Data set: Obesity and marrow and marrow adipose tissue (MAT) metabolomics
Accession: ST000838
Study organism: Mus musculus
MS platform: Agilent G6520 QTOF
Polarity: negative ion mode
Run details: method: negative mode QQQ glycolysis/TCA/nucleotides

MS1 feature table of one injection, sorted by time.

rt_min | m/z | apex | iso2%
19.68 | 256.239 | 1.3e3 | -
19.68 | 544.306 | 1.2e3 | -
19.68 | 375.187 | 8.9e2 | -
19.70 | 276.049 | 1.4e3 | -
19.70 | 326.029 | 1.0e3 | -
19.70 | 528.292 | 9.6e2 | -
19.70 | 519.282 | 8.5e2 | -
19.70 | 404.999 | 7.8e2 | -
19.70 | 556.333 | 7.5e2 | -
19.71 | 697.355 | 1.4e3 | -
19.71 | 253.023 | 1.2e3 | -
19.71 | 156.948 | 1.1e3 | -
19.71 | 390.132 | 1.0e3 | -
19.71 | 592.318 | 7.6e2 | -
19.73 | 313.911 | 1.5e3 | -
19.73 | 485.270 | 1.5e3 | -
19.73 | 579.334 | 1.4e3 | -
19.73 | 275.104 | 1.0e3 | -
19.75 | 419.278 | 1.1e3 | -
19.75 | 420.238 | 8.8e2 | -
19.76 | 547.311 | 7.6e2 | -
19.76 | 241.005 | 7.6e2 | -
19.78 | 374.150 | 8.7e2 | -
19.80 | 435.287 | 1.4e3 | -
19.80 | 459.312 | 1.0e3 | -
19.80 | 360.147 | 1.0e3 | -
19.80 | 132.870 | 8.1e2 | -
19.81 | 543.293 | 1.1e3 | -
19.81 | 636.360 | 1.0e3 | -
19.81 | 458.231 | 8.8e2 | -
19.83 | 155.036 | 8.9e2 | -
19.85 | 546.317 | 1.6e3 | -
19.85 | 636.365 | 1.1e3 | -
19.85 | 288.075 | 7.9e2 | -
19.86 | 389.131 | 1.2e3 | -
19.86 | 431.186 | 8.8e2 | -
19.86 | 195.036 | 8.3e2 | -
19.86 | 365.230 | 8.0e2 | -
19.86 | 518.297 | 7.8e2 | -
19.88 | 309.103 | 9.9e2 | -
19.88 | 421.220 | 7.7e2 | -
19.88 | 177.039 | 7.7e2 | -
19.90 | 329.098 | 1.5e3 | -
19.90 | 445.246 | 1.4e3 | -
19.90 | 460.240 | 1.2e3 | -
19.90 | 432.270 | 9.6e2 | -
19.91 | 543.303 | 1.1e3 | -
19.91 | 475.289 | 1.1e3 | -
19.93 | 556.342 | 7.8e2 | -
19.94 | 212.933 | 1.2e3 | -
19.94 | 390.136 | 1.0e3 | -
19.94 | 289.100 | 8.7e2 | -
19.96 | 423.278 | 8.0e2 | -
19.98 | 699.359 | 1.2e3 | 49
19.98 | 275.110 | 9.8e2 | -
19.98 | 403.196 | 7.5e2 | -
19.99 | 450.317 | 1.2e3 | -
19.99 | 371.978 | 9.9e2 | -
19.99 | 545.305 | 8.4e2 | -
19.99 | 338.971 | 7.8e2 | -
20.01 | 294.000 | 1.6e3 | -
20.03 | 196.039 | 1.4e3 | -
20.03 | 699.360 | 1.2e3 | -
20.03 | 147.032 | 8.3e2 | -
20.03 | 432.270 | 8.3e2 | -
20.04 | 411.082 | 1.5e3 | -
20.04 | 129.022 | 1.4e3 | -
20.04 | 377.999 | 1.3e3 | -
20.06 | 673.348 | 1.6e3 | -
20.06 | 117.022 | 1.2e3 | -
20.06 | 199.048 | 1.0e3 | -
20.06 | 179.031 | 9.7e2 | -
20.06 | 134.038 | 9.3e2 | -
20.06 | 331.922 | 8.0e2 | -
20.11 | 419.217 | 1.4e3 | -
20.11 | 639.326 | 8.8e2 | -
20.13 | 275.226 | 9.4e2 | -
20.13 | 432.262 | 8.6e2 | -
20.13 | 431.178 | 8.5e2 | -
20.14 | 389.124 | 1.2e3 | -
20.16 | 152.988 | 1.5e3 | -
20.16 | 346.100 | 8.1e2 | -
20.18 | 605.349 | 1.0e3 | -
20.18 | 500.269 | 9.6e2 | -
20.18 | 556.339 | 8.0e2 | -
20.19 | 477.271 | 1.5e3 | -
20.19 | 727.365 | 1.1e3 | -
20.19 | 119.015 | 1.1e3 | -
20.19 | 360.143 | 7.9e2 | -
20.21 | 445.244 | 1.4e3 | -
20.21 | 348.881 | 1.2e3 | -
20.21 | 664.347 | 8.7e2 | -
20.23 | 212.936 | 1.1e3 | -
20.23 | 375.188 | 8.0e2 | -
20.24 | 458.225 | 9.5e2 | -
20.24 | 421.221 | 8.6e2 | -
20.26 | 500.273 | 9.4e2 | -
20.28 | 665.340 | 9.2e2 | -
20.28 | 401.200 | 8.0e2 | -
20.29 | 637.348 | 1.6e3 | -
